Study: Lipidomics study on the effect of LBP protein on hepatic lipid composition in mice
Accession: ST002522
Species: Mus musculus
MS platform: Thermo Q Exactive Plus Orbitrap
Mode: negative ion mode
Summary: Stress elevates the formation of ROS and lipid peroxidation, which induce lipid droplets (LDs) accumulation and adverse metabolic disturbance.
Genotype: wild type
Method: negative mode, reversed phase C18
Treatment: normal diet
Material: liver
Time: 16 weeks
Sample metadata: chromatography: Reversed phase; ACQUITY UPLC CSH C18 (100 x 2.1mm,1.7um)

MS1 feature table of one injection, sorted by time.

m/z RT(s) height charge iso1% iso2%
566.8997 828 5.9e4 - - -
836.5592 828 5.6e4 - - -
782.8266 828 5.4e4 - - -
546.8365 828 5.1e4 - - -
460.8222 828 4.8e4 - - -
514.8165 828 4.0e4 - - -
469.0180 828 3.7e4 - - -
510.8782 829 2.4e5 - - -
536.8804 829 1.3e5 - - -
322.9020 829 1.1e5 - - -
640.8370 829 8.6e4 - - -
232.9129 829 6.0e4 - - -
571.8656 829 5.8e4 - - -
776.8116 829 5.8e4 - - -
526.8649 829 5.4e4 - - -
808.8281 829 4.0e4 - - -
299.1844 829 3.8e4 - - -
362.9385 830 1.8e5 1 22 -
368.8870 830 1.5e5 - - -
873.7042 830 1.4e5 1 65 -
734.5874 830 1.3e5 1 57 -
679.5780 830 1.2e5 - - -
203.0584 830 1.2e5 - - -
401.9228 830 7.4e4 - - -
521.9101 830 6.0e4 - - -
802.8134 830 5.8e4 - - -
589.8979 830 5.2e4 - - -
492.8954 830 4.9e4 - - -
506.8584 830 4.1e4 - - -
672.7912 830 3.3e4 - - -
209.0798 830 3.3e4 - - -
316.0342 832 4.9e4 - - -
406.8779 832 4.7e4 - - -
380.8605 832 3.7e4 - - -
363.8740 832 3.6e4 - - -
309.1692 832 3.4e4 - - -
515.8929 832 3.3e4 - - -
846.6552 833 1.8e5 - - -
938.5908 833 1.5e5 - - -
778.5176 833 1.2e5 - - -
924.6701 833 9.4e4 - - -
734.8250 833 8.9e4 - - -
301.5405 833 8.8e4 - - -
696.6115 833 8.1e4 - - -
498.8460 833 5.7e4 - - -
424.9085 833 4.2e4 - - -
216.0174 833 3.3e4 - - -
861.7014 834 6.9e4 - - -
810.5436 834 6.8e4 - - -
385.9363 834 6.7e4 1 39 -
249.8059 834 4.2e4 - - -
205.0238 834 3.9e4 - - -
562.8211 834 3.4e4 - - -
648.8503 836 5.1e4 - - -
468.8324 837 3.6e4 - - -
453.9232 839 7.0e4 - - -
430.8588 839 3.8e4 - - -
313.2000 839 3.7e4 - - -
604.8064 839 3.5e4 - - -
374.8308 839 3.3e4 - - -
498.9125 840 7.8e4 - - -
691.5331 840 5.4e4 - - -
458.8627 840 5.1e4 - - -
209.1165 841 3.5e4 - - -
332.8578 841 3.2e4 - - -
604.8684 843 1.0e5 - - -
370.8839 843 4.8e4 - - -
460.3274 843 4.3e4 - - -
494.8336 844 4.7e4 - - -
746.4830 844 4.4e4 - - -
215.9865 844 4.0e4 - - -
692.5356 844 3.3e4 - - -
290.9692 844 3.2e4 - - -
638.8217 845 4.0e4 - - -
236.1036 845 3.8e4 - - -
294.1772 845 3.7e4 - - -
293.2103 845 3.2e4 - - -
694.6314 847 2.0e5 - - -
702.8076 847 4.9e4 - - -
692.8511 848 7.6e4 - - -
684.6033 848 7.1e4 - - -
214.9922 848 6.1e4 - - -
808.8292 848 3.8e4 - - -
253.1063 848 3.4e4 - - -
249.1477 848 3.3e4 - - -
308.9139 850 1.1e5 - - -
714.8397 850 8.3e4 - - -
718.8511 850 8.2e4 - - -
728.8077 850 5.6e4 - - -
454.8440 850 4.3e4 - - -
634.8869 850 4.0e4 - - -
656.8815 851 2.0e5 - - -
680.6161 851 1.7e5 - - -
724.8685 851 1.3e5 - - -
430.9252 851 8.4e4 - - -
395.8910 851 6.7e4 - - -
685.6060 851 5.2e4 - - -
265.9489 851 4.9e4 - - -
400.8450 851 4.0e4 - - -
493.8495 851 3.6e4 - - -
668.6166 852 2.1e5 1 40 -
658.5876 852 1.3e5 - - -
386.8567 852 7.3e4 - - -
662.8300 852 5.5e4 - - -
214.0128 852 3.2e4 - - -
272.8335 854 4.2e4 - - -
630.8085 854 3.3e4 - - -
788.5381 855 1.0e5 1 42 -
294.1772 855 4.0e4 - - -
494.6143 856 5.5e4 - - -
249.8060 856 4.0e4 - - -
794.5489 858 1.7e5 1 65 -
712.6417 858 8.5e4 1 59 -
590.8193 858 4.2e4 - - -
215.0671 858 3.9e4 - - -
468.8326 859 3.3e4 - - -
204.9550 860 4.5e4 - - -
426.8463 860 4.2e4 - - -
550.8593 860 4.1e4 - - -
391.8937 860 3.8e4 - - -
605.8412 860 3.2e4 - - -
466.8389 862 7.5e4 - - -
537.8970 862 5.6e4 - - -
792.7866 862 4.2e4 - - -
297.1687 862 3.7e4 - - -
792.5334 863 1.7e5 1 46 -
400.9065 863 9.7e4 - - -
710.6265 863 8.4e4 - - -
700.5968 863 6.8e4 - - -
392.8354 863 5.1e4 - - -
506.8582 863 3.6e4 - - -
468.8936 865 1.5e5 - - -
201.9390 865 3.7e4 - - -
223.0956 865 3.6e4 - - -
332.9196 866 7.4e4 - - -
730.8180 866 5.2e4 - - -
650.7931 866 4.3e4 - - -
374.8307 866 4.2e4 - - -
275.1482 866 3.3e4 - - -
316.8724 867 8.3e4 - - -
463.8775 867 3.6e4 - - -
672.7914 867 3.6e4 - - -
561.8374 867 3.3e4 - - -
594.8404 869 6.4e4 - - -
469.9100 871 7.2e4 - - -
716.8369 871 3.7e4 - - -
698.7953 871 3.6e4 - - -
227.1633 871 3.5e4 - - -
356.9199 871 3.5e4 - - -
300.9000 873 7.3e4 - - -
458.8636 873 5.4e4 - - -
540.9007 873 4.5e4 - - -
428.9587 873 3.9e4 - - -
860.7744 873 3.4e4 - - -
572.8493 874 1.2e5 - - -
289.8833 874 4.1e4 - - -
522.8311 874 3.7e4 - - -
582.8051 874 3.6e4 - - -
472.3330 874 3.5e4 - - -
374.9040 876 2.4e5 - - -
520.8326 876 8.2e4 - - -
605.8846 876 4.9e4 - - -
506.8582 876 3.9e4 - - -
460.3275 876 3.6e4 - - -
588.8210 877 8.8e4 - - -
750.8044 877 4.1e4 - - -
828.3892 877 3.6e4 - - -
463.8932 877 3.5e4 - - -
672.8551 878 7.0e4 - - -
760.8380 878 4.9e4 - - -
614.8265 878 3.5e4 - - -
808.8292 878 3.3e4 - - -
764.5387 880 1.5e5 1 39 -
614.8334 880 4.1e4 - - -
686.8335 880 3.9e4 - - -
844.7986 880 3.5e4 - - -
503.8784 881 1.1e5 - - -
540.8174 881 5.3e4 - - -
214.9923 881 5.1e4 - - -
307.8537 881 3.9e4 - - -
248.8853 881 3.4e4 - - -
802.5537 882 5.3e4 - - -
476.7945 882 3.9e4 - - -
728.8075 884 3.8e4 - - -
1094.2963 884 3.6e4 - - -
293.2103 884 3.3e4 - - -
479.8655 884 3.3e4 - - -
808.5633 885 4.0e4 - - -
630.8088 885 3.9e4 - - -
216.0174 885 3.2e4 - - -
215.0637 886 5.1e4 - - -
762.6188 888 1.2e5 - - -
707.6090 888 1.2e5 - - -
301.5421 888 8.2e4 - - -
656.8104 888 7.0e4 - - -
634.8212 888 6.4e4 - - -
244.8863 888 5.5e4 - - -
570.8343 888 5.1e4 - - -
523.0858 888 3.9e4 - - -
317.8289 888 3.7e4 - - -
273.1325 888 3.4e4 - - -
706.8083 888 3.3e4 - - -
376.9008 889 9.5e4 - - -
436.8913 889 4.2e4 - - -
527.3918 889 4.1e4 - - -
268.9403 889 3.3e4 - - -
444.8880 891 1.1e5 - - -
264.9327 891 3.7e4 - - -
360.9718 891 3.7e4 - - -
253.1427 891 3.7e4 - - -
429.8735 891 3.7e4 - - -
860.7747 891 3.7e4 - - -
578.8660 892 1.8e5 - - -
838.5749 892 6.8e4 - - -
639.8524 892 3.7e4 - - -
318.8694 892 3.2e4 - - -
587.2360 893 4.1e4 - - -
215.0678 893 4.0e4 - - -
464.8783 893 3.5e4 - - -
496.7520 893 3.3e4 - - -
388.8233 895 4.6e4 - - -
770.7948 895 3.6e4 - - -
262.1359 895 3.5e4 - - -
429.8571 895 3.2e4 - - -
352.9095 896 4.5e4 - - -
704.8099 896 4.1e4 - - -
214.9888 899 3.3e4 - - -
494.8334 900 4.2e4 - - -
1090.3005 900 3.7e4 - - -
233.9285 900 3.5e4 - - -
207.8680 901 3.3e4 - - -
790.5542 903 1.8e5 - - -
203.0079 903 3.6e4 - - -
514.8165 903 3.2e4 - - -
580.8630 904 7.5e4 - - -
792.8552 904 6.9e4 - - -
696.6475 906 1.7e5 1 45 -
686.6182 906 8.4e4 - - -
636.8238 906 5.8e4 - - -
1495.9550 906 4.1e4 - - -
406.8778 906 4.1e4 - - -
322.8915 906 3.8e4 - - -
828.3892 906 3.7e4 - - -
358.8586 906 3.2e4 - - -
384.8595 907 1.7e5 - - -
848.5945 907 4.4e4 - - -
700.4773 907 3.8e4 - - -
312.8735 907 3.5e4 - - -
740.6723 908 4.0e4 - - -
822.5783 910 7.2e4 - - -
249.8060 910 5.2e4 - - -
275.1482 910 3.4e4 - - -
492.6137 910 3.4e4 - - -
336.8922 910 3.2e4 - - -
708.6469 911 1.1e5 - - -
698.6186 911 6.6e4 - - -
790.5538 912 1.6e5 1 72 -
333.9358 912 7.6e4 - - -
550.8587 912 3.4e4 - - -
428.8432 912 3.2e4 - - -
827.3857 914 5.8e4 - - -
214.9498 914 5.5e4 - - -
374.8307 914 3.7e4 - - -
575.8604 914 3.3e4 - - -
452.8457 915 1.0e5 - - -
630.8083 915 3.4e4 - - -
380.8605 915 3.4e4 - - -
296.2292 915 3.2e4 - - -
218.9807 916 4.2e4 - - -
730.8172 918 4.3e4 - - -
1443.9213 919 1.2e5 1 76 -
402.8822 919 1.0e5 - - -
262.1360 919 3.6e4 - - -
292.0426 920 3.7e4 - - -
316.0341 922 4.6e4 - - -
289.8833 922 3.9e4 - - -
496.7514 922 3.5e4 - - -
331.1740 922 3.2e4 - - -
352.7050 923 2.4e5 - - -
1537.9250 923 2.3e5 1 114 43
354.7019 923 2.3e5 - - -
260.7699 923 1.8e5 - - -
446.6371 923 1.7e5 - - -
356.7002 923 1.2e5 - - -
252.7758 923 1.2e5 - - -
264.7647 923 1.1e5 - - -
1605.9115 923 1.1e5 1 99 65
491.3563 923 1.0e5 1 33 -
448.6358 923 8.2e4 - - -
279.8547 923 6.2e4 - - -
1673.8997 923 5.7e4 1 113 -
238.8684 923 4.3e4 - - -
281.8517 923 3.4e4 - - -
234.1562 923 3.2e4 - - -
254.7729 925 7.0e4 - - -
214.9525 925 4.9e4 - - -
266.7626 925 4.7e4 - - -
240.8689 925 4.3e4 - - -
299.2206 925 4.0e4 - - -
223.0264 926 1.1e5 - - -
325.8599 926 5.1e4 - - -
298.8526 926 4.6e4 - - -
266.0190 926 3.8e4 - - -
257.9372 926 3.5e4 - - -
634.8200 926 3.2e4 - - -
256.2344 927 3.3e4 - - -
241.9443 927 3.2e4 - - -
1473.9701 929 1.8e5 1 92 53
1495.9497 929 5.7e4 1 80 98
214.9923 929 5.0e4 - - -
534.8259 929 4.8e4 - - -
470.8693 929 4.1e4 - - -
502.8465 930 5.4e4 - - -
804.5697 931 1.0e5 1 34 -
566.8333 931 4.3e4 - - -
1094.2949 931 3.5e4 - - -
602.8140 931 3.4e4 - - -
301.5409 931 3.3e4 - - -
866.6055 933 6.0e4 - - -
587.2362 933 3.8e4 - - -
605.8849 933 3.3e4 - - -
662.8278 934 4.5e4 - - -
248.8852 934 3.4e4 - - -
231.1220 934 3.3e4 - - -
589.8978 936 4.4e4 - - -
253.8075 936 3.6e4 - - -
209.1165 936 3.3e4 - - -
410.8618 937 3.9e4 - - -
740.8421 937 3.8e4 - - -
702.8081 937 3.3e4 - - -
566.8991 938 3.7e4 - - -
281.2102 938 3.5e4 - - -
1423.9564 941 1.5e5 1 92 52
223.0264 941 9.9e4 - - -
398.8520 941 9.9e4 - - -
1445.9361 941 6.0e4 1 110 -
540.9004 941 3.4e4 - - -
314.9303 942 3.2e4 - - -
1539.9397 944 1.0e5 1 81 -
214.9512 944 4.8e4 - - -
215.0286 944 3.2e4 - - -
763.5722 945 8.0e4 1 48 -
392.8357 945 3.9e4 - - -
270.7989 945 3.5e4 - - -
405.2648 945 3.2e4 - - -
1475.9855 946 1.6e5 1 94 47
850.6106 946 9.7e4 1 61 -
845.4789 946 7.3e4 1 57 -
1497.9678 946 6.9e4 1 72 -
768.7039 946 5.5e4 - - -
395.9056 946 3.9e4 - - -
493.2388 946 3.7e4 - - -
207.1007 946 3.4e4 - - -
887.5250 948 9.3e4 1 67 -
1092.2979 948 5.0e4 - - -
249.8060 948 4.1e4 - - -
494.6146 948 3.8e4 - - -
1090.2998 948 3.6e4 - - -
331.8827 949 3.5e4 - - -
706.8071 949 3.4e4 - - -
1094.2955 950 4.3e4 - - -
271.1533 950 3.6e4 - - -
205.0237 950 3.6e4 - - -
288.8565 950 3.4e4 - - -
256.8611 952 4.4e4 - - -
303.1428 952 3.5e4 - - -
240.9268 953 6.9e4 - - -
323.9070 953 4.5e4 - - -
475.8834 953 3.3e4 - - -
479.8649 953 3.2e4 - - -
568.8366 955 7.4e4 - - -
527.8678 956 4.7e4 - - -
792.8553 956 3.8e4 - - -
443.8284 957 3.7e4 - - -
587.2359 957 3.6e4 - - -
230.8979 957 3.3e4 - - -
225.1476 959 3.7e4 - - -
513.3400 960 4.1e4 - - -
269.1377 960 3.9e4 - - -
1473.9669 961 1.0e5 1 70 -
1225.5045 961 1.0e5 - - -
1425.9704 961 7.9e4 1 76 -
579.2380 963 5.4e4 - - -
1478.0000 964 7.9e4 1 110 44
634.8204 964 4.0e4 - - -
456.8101 964 4.0e4 - - -
215.0673 965 4.7e4 - - -
272.8335 965 4.0e4 - - -
513.3758 965 3.9e4 - - -
245.1011 965 3.3e4 - - -
528.8482 965 3.2e4 - - -
527.3554 967 3.4e4 - - -
388.8234 968 5.0e4 - - -
494.8332 968 3.5e4 - - -
433.8336 968 3.3e4 - - -
295.1894 969 3.2e4 - - -
214.1432 972 5.5e4 - - -
324.8483 972 3.8e4 - - -
438.8710 972 3.5e4 - - -
229.1789 972 3.2e4 - - -
